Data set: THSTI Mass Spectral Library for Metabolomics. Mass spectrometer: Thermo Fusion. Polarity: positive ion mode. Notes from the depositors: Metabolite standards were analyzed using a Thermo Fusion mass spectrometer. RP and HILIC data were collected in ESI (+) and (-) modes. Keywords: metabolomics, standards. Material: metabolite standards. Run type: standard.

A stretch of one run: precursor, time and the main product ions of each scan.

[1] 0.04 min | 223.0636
**over 60%** 209.0130
**5 to 25%** 52.8963, 61.0857, 166.0219

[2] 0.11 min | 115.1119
**over 60%** 91.0582
**5 to 25%** 81.0007, 90.9483, 93.0372, 95.0165, 96.9958
**up to 5%** 57.8986

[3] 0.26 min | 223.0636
**over 60%** 209.0130
**5 to 25%** 90.9005, 102.8752, 155.1304

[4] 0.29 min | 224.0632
**over 60%** 88.0203, 209.0126, 215.9266
**25 to 60%** 120.8595, 149.8783, 183.0925, 216.1447

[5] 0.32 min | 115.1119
**over 60%** 91.0576
**5 to 25%** 81.0010, 90.9483, 95.0165, 96.9960, 108.9589

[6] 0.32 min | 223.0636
**over 60%** 209.0134
**25 to 60%** 90.0359, 147.8779
**5 to 25%** 59.9445, 125.9417

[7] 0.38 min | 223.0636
**over 60%** 209.0133
**25 to 60%** 82.9937
**5 to 25%** 62.0850, 65.9520, 70.0662

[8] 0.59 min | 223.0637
**over 60%** 209.0135
**5 to 25%** 91.0582, 115.1038

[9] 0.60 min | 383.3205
**over 60%** 136.0946
**5 to 25%** 84.0815, 90.9772, 152.0692, 154.1058, 195.1696
**up to 5%** 77.0527, 90.0896, 122.9063, 135.0953, 331.6881, 358.3221

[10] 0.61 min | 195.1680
**over 60%** 84.0815, 90.0893, 136.0956
**5 to 25%** 96.0265, 108.1004, 118.0849
**up to 5%** 56.0415, 105.8705, 140.0573

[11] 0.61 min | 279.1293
**over 60%** 149.0235
**5 to 25%** 136.0956, 152.0690
**up to 5%** 55.9293, 77.0481, 90.0445, 219.0582

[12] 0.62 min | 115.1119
**over 60%** 91.0582
**5 to 25%** 62.9137, 90.9484, 95.0165, 96.9958

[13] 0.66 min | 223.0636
**over 60%** 58.8952, 76.9595, 85.9512, 106.8520, 127.0984, 127.9846, 208.8501

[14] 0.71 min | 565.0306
**over 60%** 305.0011
**25 to 60%** 142.9483, 286.9904
**5 to 25%** 244.9814
**up to 5%** 198.0766, 198.8548, 226.9699, 260.1742, 261.1515, 283.0216, 339.2173, 375.8345, 386.3015

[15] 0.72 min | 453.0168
**over 60%** 185.0422, 283.0190
**25 to 60%** 120.9667
**5 to 25%** 113.1507, 120.9483, 187.1178, 199.1725, 248.0060, 265.0099, 288.2872, 313.1455, 335.2327, 336.0148, 442.3743

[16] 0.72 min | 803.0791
**over 60%** 283.0191
**25 to 60%** 185.0420
**up to 5%** 75.9343, 120.9669, 212.9156, 405.6760, 590.3430

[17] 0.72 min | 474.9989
**over 60%** 142.9482, 286.9932, 305.0005
**5 to 25%** 63.9254, 188.8683, 244.9814, 274.2823, 286.1880

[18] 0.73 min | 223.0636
**over 60%** 209.0131
**5 to 25%** 78.0265, 90.0725, 90.1231, 91.0581, 136.0107, 139.1619, 149.0240, 163.8654, 179.2287

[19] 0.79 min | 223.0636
**over 60%** 209.0131
**5 to 25%** 63.9532, 81.0700, 161.0713, 168.9104, 176.9442

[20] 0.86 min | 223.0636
**over 60%** 209.0131
**25 to 60%** 57.0761, 71.9304, 75.0210, 159.0317

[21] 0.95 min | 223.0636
**over 60%** 209.0134
**5 to 25%** 68.0512, 114.0200, 119.1262, 191.2252

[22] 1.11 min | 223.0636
**over 60%** 173.5220, 209.0133
**5 to 25%** 53.6912, 76.8341, 86.1642, 87.3244, 118.2382, 128.2859, 136.9895

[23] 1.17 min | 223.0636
**over 60%** 209.0131
**25 to 60%** 55.0190, 72.0994, 91.0582, 99.0752, 145.0869, 146.0495

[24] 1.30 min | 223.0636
**over 60%** 209.0120
**25 to 60%** 75.0342, 122.8985, 217.0980

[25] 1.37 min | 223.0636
**over 60%** 86.0066, 209.0127
**25 to 60%** 67.8810, 155.9753, 165.1943, 178.8996

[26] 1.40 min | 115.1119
**over 60%** 91.0582
**5 to 25%** 90.9483, 95.0167, 96.9959, 103.9938, 108.9590, 110.1333
**up to 5%** 62.0254

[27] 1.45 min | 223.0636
**over 60%** 173.5261, 209.0134
**25 to 60%** 173.5175
**5 to 25%** 58.3678, 73.0745, 75.4701, 81.3708, 84.6037, 85.6344, 108.6565, 108.7105, 112.7651, 166.5983, 188.5021

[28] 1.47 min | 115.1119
**over 60%** 91.0582
**5 to 25%** 81.0008, 81.8917, 90.9485, 95.0165, 96.9960
**up to 5%** 107.8554, 108.9592

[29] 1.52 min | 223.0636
**over 60%** 173.5232
**5 to 25%** 209.0132
**up to 5%** 50.8856, 52.9330, 57.1746, 61.1179, 62.5300, 68.9983, 127.4534, 165.4159

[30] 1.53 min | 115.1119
**over 60%** 91.0576
**5 to 25%** 81.0009, 90.9484, 95.0165, 96.9960, 108.9588
**up to 5%** 92.9342, 96.9923

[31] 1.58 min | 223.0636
**over 60%** 173.5263
**25 to 60%** 173.5167, 209.0133
**5 to 25%** 57.8193, 91.0580, 104.7664, 108.6849, 149.7911, 217.9627, 219.4797

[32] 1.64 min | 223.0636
**over 60%** 209.0134
**5 to 25%** 93.9483, 140.0156, 215.1401

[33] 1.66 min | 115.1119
**over 60%** 91.0582
**5 to 25%** 81.0009, 90.9483, 95.0168, 96.9960
**up to 5%** 50.9658, 54.0379, 72.8927, 92.0578

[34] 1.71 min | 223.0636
**over 60%** 209.0135
**5 to 25%** 64.9430, 93.0063, 93.9871, 122.1565, 143.9371

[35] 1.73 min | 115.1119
**over 60%** 91.0582
**5 to 25%** 81.0009, 90.9483, 95.0166, 96.9960
**up to 5%** 75.0837, 92.0575, 108.9588, 113.0280

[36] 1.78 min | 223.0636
**over 60%** 209.0126
**25 to 60%** 91.0581, 146.1574, 177.7983
**5 to 25%** 138.9586

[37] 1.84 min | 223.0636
**over 60%** 209.0130
**5 to 25%** 68.0125, 91.0580, 94.1112, 95.8867, 145.1724, 148.1123, 173.2180, 198.1134

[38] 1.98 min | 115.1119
**over 60%** 91.0582
**5 to 25%** 81.0009, 90.9486, 92.0575, 93.0374, 95.0167, 96.9961
**up to 5%** 79.0217

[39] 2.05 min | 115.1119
**over 60%** 91.0582
**5 to 25%** 81.0008, 90.9485, 92.0575, 95.0167, 96.9960, 108.9588
**up to 5%** 75.0663

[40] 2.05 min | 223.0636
**over 60%** 209.0130
**25 to 60%** 91.0579
**5 to 25%** 73.8744, 190.7802, 205.1495

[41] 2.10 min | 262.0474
**over 60%** 173.5260
**25 to 60%** 173.5165
**5 to 25%** 58.0390, 59.7295, 99.3240, 144.9145, 146.6229, 150.0562, 181.6415
**up to 5%** 78.8539

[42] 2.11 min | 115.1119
**over 60%** 91.0582
**5 to 25%** 81.0009, 90.9486, 95.0166, 96.9960
**up to 5%** 81.9468, 105.9634, 108.9585

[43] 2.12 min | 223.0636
**over 60%** 209.0127
**25 to 60%** 50.0254, 121.9566, 166.0526

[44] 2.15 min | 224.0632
**over 60%** 209.0126
**25 to 60%** 55.9225, 57.0225, 77.9607
**5 to 25%** 155.9918, 172.7975

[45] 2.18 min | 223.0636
**over 60%** 209.0117
**5 to 25%** 55.9134, 67.0745, 79.8973, 134.1614

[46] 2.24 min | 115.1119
**over 60%** 91.0582
**5 to 25%** 90.9455, 90.9485, 95.0166, 96.9960, 108.9590

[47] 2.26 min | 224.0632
**over 60%** 173.5185
**25 to 60%** 173.5276, 209.0134
**5 to 25%** 51.4886, 58.6182, 59.5351, 73.4749, 113.4495, 133.0093, 139.4715, 169.9344, 199.5121, 220.3904

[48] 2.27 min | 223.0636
**over 60%** 209.0134
**5 to 25%** 77.0022, 105.0210, 160.9651, 215.9137

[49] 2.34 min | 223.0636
**over 60%** 209.0128
**25 to 60%** 64.9297, 76.8773, 91.0581, 133.0059, 141.8300, 153.8065, 198.1133

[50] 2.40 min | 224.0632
**over 60%** 209.0125
**25 to 60%** 78.9336, 91.0584, 116.0630

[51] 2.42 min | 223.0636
**over 60%** 209.0137
**25 to 60%** 192.9649
**5 to 25%** 94.9653, 133.8823, 207.0343

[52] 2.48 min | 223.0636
**over 60%** 173.5228, 209.0134
**5 to 25%** 51.3902, 66.4264, 83.7205, 91.0581, 92.8553, 113.3893, 192.6710, 196.9628, 216.2778

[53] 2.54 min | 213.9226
**over 60%** 173.5264
**25 to 60%** 173.5168
**5 to 25%** 60.6586, 69.6676, 101.1504, 107.3578, 136.7802, 147.6753, 163.0109, 169.9337, 177.4534, 185.2829, 193.3266, 193.3846

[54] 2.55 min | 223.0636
**over 60%** 209.0132
**5 to 25%** 104.8527, 107.9476, 125.9211, 151.9541, 180.9773, 204.0611, 209.0005

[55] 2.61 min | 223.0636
**over 60%** 209.0134
**5 to 25%** 91.0579, 109.9561, 174.7871

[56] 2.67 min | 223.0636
**over 60%** 67.8822, 75.0210, 89.0419, 93.0323, 190.8425

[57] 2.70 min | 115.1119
**over 60%** 91.0576
**5 to 25%** 90.9484, 92.0577, 95.0168, 96.9959
**up to 5%** 51.0129

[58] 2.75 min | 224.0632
**over 60%** 209.0127
**25 to 60%** 103.9720, 132.9594, 173.9110

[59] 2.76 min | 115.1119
**over 60%** 91.0582
**5 to 25%** 81.0009, 90.9484, 92.0576, 95.0166, 96.9959
**up to 5%** 69.8889, 73.9608, 77.9404, 79.0216, 93.0371

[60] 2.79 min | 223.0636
**over 60%** 209.0115
**5 to 25%** 94.8894, 96.9699, 147.8929

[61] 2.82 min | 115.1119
**over 60%** 91.0576
**5 to 25%** 81.0008, 90.9482, 92.0577, 95.0165, 96.9961
**up to 5%** 68.0086, 81.9906, 85.8991, 96.9928

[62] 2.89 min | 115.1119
**over 60%** 91.0576
**5 to 25%** 81.0009, 90.9482, 95.0167, 96.9959, 108.9589
**up to 5%** 111.8446

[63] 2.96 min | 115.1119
**over 60%** 91.0582
**5 to 25%** 81.0009, 90.9483, 93.0374, 95.0167, 96.9960, 108.9591
**up to 5%** 66.9207, 85.9443, 91.9003, 92.0576, 95.9730

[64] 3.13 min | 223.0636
**over 60%** 209.0134
**5 to 25%** 65.9475, 91.0582, 112.0426, 143.9428

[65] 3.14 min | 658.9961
**over 60%** 383.9223
**5 to 25%** 73.8808, 141.9575, 152.0576, 159.1686, 340.2309, 387.1714, 420.7095, 436.4272, 490.5187, 492.8802, 515.3984, 588.4225

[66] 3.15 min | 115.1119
**over 60%** 91.0576
**5 to 25%** 81.0010, 90.9486, 93.0373, 95.0165, 96.9959
**up to 5%** 69.0768

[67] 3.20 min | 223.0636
**over 60%** 209.0133
**5 to 25%** 97.0179, 105.1388, 120.0798, 127.8459, 178.8071

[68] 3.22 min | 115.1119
**over 60%** 91.0576
**5 to 25%** 90.9485, 95.0166, 96.9959, 108.9589
**up to 5%** 81.0007, 95.0279

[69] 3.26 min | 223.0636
**over 60%** 91.0579, 123.9772, 180.1812, 207.0341

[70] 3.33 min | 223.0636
**over 60%** 209.0134
**5 to 25%** 66.9809, 69.9921, 74.9940, 84.9264, 94.1001, 107.8640, 120.1546, 181.8246

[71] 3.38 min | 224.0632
**over 60%** 78.9727, 94.9457, 113.0455, 152.9485, 173.1174, 221.0901

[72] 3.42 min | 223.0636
**over 60%** 173.5193, 209.0125
**5 to 25%** 53.6876, 55.0476, 61.4098, 140.5644, 151.1790, 210.3162

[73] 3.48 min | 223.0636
**over 60%** 209.0136
**25 to 60%** 148.8614
**5 to 25%** 65.0011, 81.9242, 103.1383, 187.1605, 190.1847

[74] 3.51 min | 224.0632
**over 60%** 125.9437, 209.0131
**25 to 60%** 53.9310, 60.0530, 76.1026, 222.1864

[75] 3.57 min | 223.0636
**over 60%** 209.0136
**25 to 60%** 91.0582, 92.0811, 159.9317, 164.0034
**5 to 25%** 69.0788, 86.9390, 125.1038

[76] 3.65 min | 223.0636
**over 60%** 50.0343, 61.9497, 80.0701, 96.8804, 99.0130, 185.0944, 200.1446

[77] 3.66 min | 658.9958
**over 60%** 383.9213
**25 to 60%** 51.9517, 70.9222, 77.0100, 110.8755, 148.0352, 253.0366, 253.1019, 392.2813, 610.0883

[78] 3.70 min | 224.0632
**over 60%** 70.9415, 85.1140, 119.9201, 160.1634, 172.9440, 209.0126

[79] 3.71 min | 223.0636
**over 60%** 52.9515, 131.1162, 144.8197, 213.2292, 215.0708, 220.8897

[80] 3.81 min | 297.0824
**over 60%** 283.0302
**25 to 60%** 267.0014
**5 to 25%** 91.0580, 160.0894, 265.0229

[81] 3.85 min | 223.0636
**over 60%** 209.0127
**25 to 60%** 79.9582, 144.9079, 159.0393, 197.8621

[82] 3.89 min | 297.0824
**over 60%** 283.0306
**25 to 60%** 267.0019
**5 to 25%** 58.0397, 67.0623, 70.9330, 72.9373, 91.0580, 132.0423, 135.9070, 150.9730, 225.9453

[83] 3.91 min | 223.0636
**over 60%** 71.9954, 209.0135
**25 to 60%** 160.0233, 202.9368

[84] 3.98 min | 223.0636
**over 60%** 209.0131
**25 to 60%** 84.9545, 99.9223, 105.8524, 106.1022, 107.0912, 112.0031

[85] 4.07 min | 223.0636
**over 60%** 209.0130
**25 to 60%** 74.9237, 85.9190, 115.8605, 205.1848

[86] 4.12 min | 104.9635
**over 60%** 91.0576
**25 to 60%** 96.9960
**5 to 25%** 81.0010, 90.9481, 93.0372, 95.0161, 95.0499
**up to 5%** 79.0547

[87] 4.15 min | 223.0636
**over 60%** 173.5217
**25 to 60%** 209.0130
**5 to 25%** 51.5741, 57.4465, 64.7728, 64.9590, 73.8328, 75.5997, 76.7318, 94.2156, 160.5515

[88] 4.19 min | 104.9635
**over 60%** 91.0585
**5 to 25%** 81.0011, 91.0548, 93.0376, 95.0171, 95.0500, 96.9963
**up to 5%** 90.9486, 99.0120

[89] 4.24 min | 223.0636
**over 60%** 209.0129
**25 to 60%** 91.1257, 100.9712, 188.0654, 198.8891

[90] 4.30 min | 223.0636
**over 60%** 173.5242, 209.0135
**5 to 25%** 53.4576, 53.8319, 55.7199, 66.6402, 100.2270, 126.6662, 168.9200, 208.7864

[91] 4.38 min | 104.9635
**over 60%** 91.0582
**5 to 25%** 81.0010, 93.0374, 95.0162, 96.9960
**up to 5%** 90.9484, 95.0497, 103.0551
